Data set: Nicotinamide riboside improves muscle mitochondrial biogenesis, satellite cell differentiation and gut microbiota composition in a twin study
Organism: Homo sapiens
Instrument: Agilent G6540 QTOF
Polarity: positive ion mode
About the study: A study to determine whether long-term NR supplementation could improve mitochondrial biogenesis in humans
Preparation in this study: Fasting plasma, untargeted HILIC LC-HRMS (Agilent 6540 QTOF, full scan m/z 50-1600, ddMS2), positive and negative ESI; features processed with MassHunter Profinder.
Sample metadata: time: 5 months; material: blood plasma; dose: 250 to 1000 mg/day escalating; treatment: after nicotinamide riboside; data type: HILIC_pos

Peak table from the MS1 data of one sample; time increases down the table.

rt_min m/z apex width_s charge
0.86 162.127 7.6e2 21 -
0.86 322.284 7.5e2 23 -
0.86 331.249 6.9e2 4 -
0.86 749.538 6.7e2 4 -
0.86 372.273 5.3e2 9 -
0.86 382.260 5.2e2 6 -
0.86 180.138 4.7e2 7 -
0.86 199.180 4.5e2 13 -
0.86 223.217 3.8e2 4 -
0.88 138.091 1.7e3 3 -
0.88 105.954 1.6e3 15 -
0.88 458.347 1.2e3 4 -
0.88 1358.831 1.0e3 4 1
0.88 453.398 8.8e2 46 -
0.88 199.131 7.8e2 5 -
0.88 615.487 6.8e2 12 -
0.88 171.150 5.4e2 15 -
0.88 464.336 5.1e2 2 -
0.88 1384.839 4.6e2 3 -
0.89 466.356 9.5e2 5 -
0.89 102.090 9.4e2 4 -
0.89 226.183 8.8e2 9 -
0.89 141.102 6.4e2 3 -
0.89 354.337 5.6e2 7 -
0.90 304.225 2.2e3 3 -
0.90 444.368 2.0e3 3 -
0.90 435.235 1.8e3 4 -
0.90 453.344 1.1e3 7 -
0.90 399.359 7.7e2 6 -
0.90 213.196 7.0e2 18 -
0.90 262.252 5.9e2 12 -
0.90 600.259 4.3e2 4 -
0.90 90.935 4.2e2 9 -
0.91 440.339 1.5e3 4 -
0.91 664.457 1.3e3 18 -
0.91 114.055 1.1e3 8 -
0.91 336.217 1.0e3 2 -
0.91 454.371 6.8e2 5 -
0.92 456.333 2.1e3 4 -
0.92 448.306 2.0e3 3 -
0.92 129.102 1.7e3 4 -
0.92 833.650 1.7e3 6 -
0.92 803.605 1.5e3 6 1
0.92 243.134 9.4e2 7 -
0.92 243.287 8.9e2 5 -
0.92 755.362 8.4e2 2 1
0.92 738.356 7.1e2 5 -
0.92 137.115 6.4e2 6 -
0.92 825.681 6.3e2 7 1
0.92 832.636 5.9e2 2 -
0.92 287.235 5.7e2 5 -
0.92 831.638 5.3e2 5 -
0.92 849.627 5.0e2 6 1
0.92 166.086 4.9e2 2 -
0.92 462.318 4.8e2 5 -
0.92 209.162 4.3e2 6 -
0.93 139.123 1.6e3 10 -
0.93 301.118 1.3e3 12 -
0.93 466.245 1.2e3 4 2
0.93 835.660 7.8e2 5 -
0.93 820.621 5.9e2 7 -
0.93 484.412 5.5e2 9 -
0.93 528.426 4.2e2 6 -
0.94 771.634 2.0e3 6 -
0.94 364.341 1.6e3 38 -
0.94 213.123 1.4e3 6 -
0.94 707.596 1.3e3 5 -
0.94 145.097 1.1e3 3 -
0.94 333.300 8.4e2 18 -
0.94 565.567 8.3e2 19 -
0.94 312.158 7.8e2 18 -
0.94 778.585 6.1e2 8 -
0.94 256.173 6.0e2 6 -
0.94 710.207 6.0e2 13 -
0.94 790.615 5.3e2 8 -
0.95 779.605 2.0e3 5 -
0.95 744.590 1.8e3 5 -
0.95 496.171 7.5e2 4 -
0.95 242.223 7.1e2 15 -
0.95 426.360 6.2e2 10 -
0.95 347.315 5.8e2 6 -
0.95 257.222 5.7e2 10 -
0.95 319.284 5.2e2 13 -
0.95 182.986 5.0e2 4 -
0.95 665.459 5.0e2 20 -
0.95 251.184 4.4e2 10 -
0.96 172.133 2.3e3 3 -
0.96 132.048 1.0e3 2 -
0.96 326.196 9.1e2 3 -
0.96 430.317 8.6e2 3 -
0.96 364.144 6.0e2 7 -
0.96 210.160 5.9e2 15 -
0.96 144.103 5.7e2 5 -
0.96 136.050 5.7e2 8 -
0.96 167.075 4.9e2 4 -
0.97 743.601 1.9e3 6 -
0.97 308.295 1.8e3 18 -
0.97 336.320 1.3e3 20 -
0.97 384.347 1.3e3 18 1
0.97 451.167 1.1e3 6 -
0.97 266.223 1.0e3 19 -
0.97 490.228 9.0e2 2 -
0.97 282.279 8.2e2 17 -
0.97 772.633 8.0e2 4 -
0.97 774.595 6.3e2 5 -
0.97 170.127 5.5e2 4 -
0.97 538.539 4.9e2 15 -
0.98 330.228 2.3e3 3 -
0.98 753.590 1.5e3 6 1
0.98 439.382 1.4e3 20 -
0.98 356.242 1.0e3 7 -
0.98 226.179 9.9e2 16 -
0.98 769.586 8.7e2 3 -
0.98 122.054 7.4e2 13 -
0.98 157.135 6.5e2 11 -
0.98 378.325 6.5e2 15 -
0.98 741.587 4.3e2 4 -
0.98 708.498 4.0e2 12 -
0.98 406.200 4.0e2 13 -
0.98 366.374 3.8e2 9 -
0.99 751.573 2.2e3 4 1
0.99 767.552 1.2e3 4 -
0.99 212.144 1.2e3 16 -
0.99 337.143 1.1e3 8 -
0.99 340.352 6.8e2 18 -
0.99 156.114 5.0e2 5 -
0.99 346.134 4.9e2 5 -
0.99 223.217 4.6e2 10 -
0.99 198.158 4.4e2 4 -
1.00 227.175 1.3e3 6 -
1.00 410.291 1.2e3 3 -
1.00 522.378 1.0e3 2 -
1.00 331.237 9.3e2 4 -
1.00 644.494 8.6e2 20 -
1.00 181.134 8.0e2 5 -
1.00 243.207 7.0e2 13 -
1.00 346.131 4.7e2 6 -
1.00 749.555 4.5e2 5 -
1.00 484.395 3.8e2 5 -
1.01 116.071 1.3e3 3 -
1.01 672.525 5.9e2 34 -
1.01 747.607 5.6e2 8 -
1.01 130.122 4.3e2 4 -
1.01 206.191 3.8e2 10 -
1.02 741.530 2.3e3 6 1
1.02 311.314 1.4e3 27 -
1.02 100.112 7.5e2 2 -
1.02 1464.148 3.8e2 5 -
1.03 288.290 1.8e3 27 -
1.03 1432.155 1.2e3 3 1
1.03 1461.140 1.2e3 4 1
1.03 740.519 8.4e2 5 -
1.03 590.451 6.7e2 4 -
1.03 1430.141 6.3e2 4 1
1.03 1487.146 5.6e2 4 1
1.03 803.496 4.5e2 5 -
1.03 1485.130 4.2e2 5 1
1.04 384.275 2.3e3 4 -
1.04 1402.108 1.2e3 4 1
1.04 173.164 8.8e2 5 -
1.04 724.540 8.5e2 9 -
1.04 713.559 5.6e2 5 -
1.04 421.355 4.8e2 7 -
1.04 790.447 4.6e2 5 -
1.04 440.385 4.3e2 5 -
1.04 122.079 3.8e2 4 -
1.05 398.375 8.7e2 4 -
1.05 102.066 7.2e2 2 -
1.05 1459.130 6.8e2 4 -
1.05 132.065 5.6e2 4 -
1.05 1392.125 4.5e2 4 -
1.05 374.290 3.8e2 5 -
1.06 699.543 1.9e3 7 1
1.06 180.066 1.8e3 4 -
1.06 1378.109 1.2e3 4 1
1.06 1376.092 9.6e2 3 1
1.06 227.129 9.4e2 3 -
1.06 779.538 7.7e2 4 -
1.06 185.079 6.2e2 5 -
1.06 828.433 5.5e2 9 -
1.06 513.815 4.8e2 9 -
1.06 711.541 3.9e2 6 -
1.07 723.541 1.8e3 7 -
1.07 792.459 7.0e2 5 1
1.07 394.207 5.9e2 4 -
1.07 802.492 4.9e2 4 -
1.07 408.329 4.8e2 16 -
1.08 739.515 1.3e3 7 -
1.08 356.191 9.3e2 2 -
1.08 113.106 8.6e2 2 -
1.08 562.419 6.2e2 3 -
1.08 290.286 5.2e2 11 -
1.08 273.218 5.1e2 5 -
1.08 803.664 4.2e2 9 -
1.08 1390.113 4.2e2 3 -
1.09 382.260 1.0e3 3 -
1.09 713.496 9.2e2 6 -
1.09 372.273 6.2e2 7 -
1.09 829.681 6.1e2 5 1
1.09 195.148 5.7e2 25 -
1.09 454.375 4.2e2 8 -
1.09 289.292 4.0e2 4 -
1.09 119.088 3.9e2 3 -
1.10 248.168 1.7e3 3 -
1.10 695.507 5.1e2 6 -
1.10 309.297 5.1e2 20 -
1.10 251.188 4.4e2 6 -
1.10 109.075 4.1e2 9 -
1.11 414.301 2.1e3 5 1
1.11 226.160 1.4e3 42 -
1.11 697.525 1.1e3 6 1
1.11 239.150 8.2e2 15 -
1.11 746.567 7.6e2 15 -
1.11 398.373 6.8e2 16 -
1.11 422.348 5.4e2 24 -
1.11 757.552 4.9e2 8 -
1.11 126.110 3.8e2 6 -
1.12 483.408 1.4e3 46 -
1.12 243.288 1.1e3 10 -
1.12 370.248 7.3e2 4 -
1.12 185.093 7.0e2 4 -
1.12 199.083 6.4e2 13 -
1.12 679.507 5.4e2 4 -
1.12 162.126 4.8e2 6 -
1.12 370.292 4.6e2 6 -
1.12 174.125 4.3e2 4 -
1.12 536.404 4.2e2 4 -
1.13 380.337 2.1e3 154 1
1.13 330.227 1.3e3 3 -
1.13 659.511 6.6e2 11 1
1.13 495.358 6.2e2 5 -
1.13 183.112 6.1e2 4 -
1.13 453.345 5.0e2 7 -
1.13 488.278 4.2e2 4 -
1.13 796.521 3.9e2 5 -
1.14 164.103 1.1e3 3 -
1.14 288.218 1.0e3 4 -
1.14 391.283 7.2e2 9 -
1.14 282.279 6.4e2 16 -
1.14 316.321 5.9e2 29 -
1.14 256.263 5.3e2 4 -
1.14 356.077 4.8e2 8 -
1.14 64.015 4.8e2 9 -
1.14 827.662 4.4e2 10 -
1.14 472.370 4.3e2 7 -
1.14 157.171 3.8e2 7 -
1.15 284.186 2.1e3 5 -
1.15 181.134 8.5e2 10 -
1.15 757.615 7.8e2 4 -
1.15 707.490 7.7e2 15 -
1.15 584.262 7.0e2 13 -
1.15 312.159 6.4e2 7 -
1.15 588.365 5.5e2 4 -
1.15 133.078 5.2e2 10 -
1.15 257.224 5.1e2 15 -
1.15 538.535 3.7e2 10 -
1.16 400.269 5.2e2 3 -
1.16 111.091 3.9e2 5 -
1.17 74.096 1.3e3 2 -
1.17 572.369 1.3e3 4 1
1.17 100.076 1.2e3 4 -
1.17 297.252 8.1e2 5 -
1.17 262.253 6.6e2 16 -
1.17 227.210 4.6e2 7 -
1.17 237.235 3.9e2 5 -
1.18 550.387 2.1e3 4 1
1.18 105.954 1.7e3 16 -
1.18 428.337 1.3e3 10 -
1.18 312.326 1.1e3 16 -
1.18 608.466 9.9e2 4 1
1.18 381.342 5.7e2 15 -
1.18 410.353 3.9e2 7 -
1.18 484.382 3.8e2 5 -
1.19 538.383 7.9e2 5 -
1.19 116.107 7.4e2 5 -
1.19 243.134 6.5e2 14 -
1.19 122.080 6.4e2 4 -
1.19 145.985 6.3e2 12 -
1.19 586.272 4.0e2 10 -
1.20 676.284 1.5e3 4 1
1.20 162.076 1.4e3 3 -
1.20 619.481 1.4e3 5 1
1.20 346.258 1.3e3 5 -
1.20 227.171 1.1e3 9 -
1.20 606.449 8.2e2 4 1
1.20 391.342 7.1e2 42 -
1.20 122.055 7.0e2 11 -
1.20 582.294 5.6e2 3 -
1.20 251.185 4.9e2 10 -
1.20 516.415 4.5e2 7 -
1.20 153.101 4.1e2 7 -
1.20 629.504 4.0e2 13 -
1.20 206.190 4.0e2 4 -
1.21 151.096 2.2e3 17 -
1.21 566.322 9.6e2 4 1
1.21 199.128 6.9e2 9 -
1.21 623.287 4.8e2 3 -
1.21 584.310 3.8e2 4 -
1.22 1067.702 2.2e3 3 1
1.22 595.349 1.5e3 5 1
1.22 402.285 8.8e2 4 1
1.22 613.260 6.6e2 4 -
1.22 536.368 6.4e2 5 -
1.22 210.160 6.0e2 13 -
1.22 747.601 4.5e2 6 -
1.22 112.039 4.0e2 6 -
1.22 283.177 3.8e2 8 -
1.23 1003.705 1.9e3 3 1
1.23 562.323 1.6e3 4 1
1.23 336.316 1.1e3 23 -
1.23 580.433 1.1e3 4 1
1.23 131.163 5.8e2 18 -
1.23 171.149 5.7e2 6 -
1.23 157.169 4.1e2 14 -
1.24 227.175 2.1e3 6 -
1.24 560.312 2.1e3 4 -
1.24 611.242 1.0e3 4 1
1.24 504.345 9.8e2 4 1
1.24 621.273 7.2e2 4 1
1.24 515.412 6.5e2 12 -
1.24 319.285 6.0e2 4 -
1.24 365.347 5.1e2 10 -
1.24 579.422 5.0e2 3 -
1.24 289.292 5.0e2 13 -
1.24 310.204 4.7e2 6 -
1.24 156.112 4.3e2 15 -
1.24 364.308 4.0e2 4 -
1.25 600.331 8.5e2 2 -
1.25 378.325 6.8e2 11 -
1.25 257.220 5.5e2 13 -
1.25 193.141 4.6e2 10 -
1.26 258.170 2.3e3 7 -
1.26 593.334 9.0e2 4 -
1.26 1031.704 5.5e2 2 -
1.26 214.181 5.3e2 8 -
1.26 176.144 4.9e2 6 -
1.27 999.677 1.4e3 3 1
1.27 578.419 1.3e3 5 -
1.27 717.555 1.3e3 4 -
1.27 1029.688 9.2e2 2 -
1.27 609.230 7.9e2 2 -
1.27 721.584 6.4e2 6 -
1.27 710.207 6.4e2 9 -
1.27 720.571 6.1e2 7 -
1.27 213.141 4.9e2 9 -
1.27 601.473 4.4e2 25 -
1.27 153.139 4.0e2 11 -
1.27 600.399 3.8e2 4 -
1.28 508.340 2.3e3 4 1
1.28 502.330 1.4e3 5 -
1.28 598.387 1.3e3 4 -
1.28 537.536 1.3e3 13 1
1.28 337.141 7.8e2 9 -
1.28 596.368 7.7e2 4 -
1.28 309.298 5.9e2 4 -
1.28 168.123 5.8e2 13 -
1.28 347.314 5.3e2 16 -
1.28 202.179 4.1e2 9 -
1.29 1037.654 1.2e3 4 -
1.29 590.455 1.2e3 5 1
1.29 466.326 1.1e3 4 -
1.29 285.298 9.5e2 17 -
1.29 152.070 8.7e2 5 -
1.29 576.403 6.4e2 4 -
1.29 1277.901 6.4e2 4 1
1.29 125.071 5.1e2 7 -
1.29 322.282 4.8e2 6 -
1.29 813.685 3.9e2 5 -
1.30 128.082 1.8e3 2 -
1.30 719.569 1.0e3 7 -
1.30 595.257 9.7e2 3 -
1.30 975.677 8.4e2 3 1
1.30 1253.900 8.1e2 4 -
1.30 148.113 7.2e2 5 -
1.30 181.169 4.8e2 12 -
1.31 1013.655 2.3e3 3 1
1.31 585.230 1.2e3 2 -
1.31 574.317 6.8e2 3 -
1.31 1080.565 4.3e2 2 -
1.31 680.514 4.2e2 9 -
1.32 989.658 2.0e3 3 -
1.32 590.323 1.5e3 2 1
1.32 644.493 8.3e2 26 -
1.32 178.158 5.0e2 6 -
1.32 206.190 4.6e2 5 -
1.32 109.076 4.3e2 7 -
1.33 566.321 2.1e3 3 1
1.33 1111.673 1.8e3 2 1
1.33 167.093 1.4e3 3 -
1.33 1061.654 9.4e2 6 -
1.33 582.297 7.1e2 3 -
1.33 590.382 7.0e2 4 -
1.33 592.335 6.1e2 2 -
1.33 74.096 3.9e2 5 -
1.34 527.434 1.4e3 53 -
1.34 217.014 1.3e3 7 -
1.34 776.510 8.9e2 4 -
1.34 623.289 6.3e2 4 -
1.34 562.422 5.5e2 4 -
1.35 562.325 1.4e3 5 1
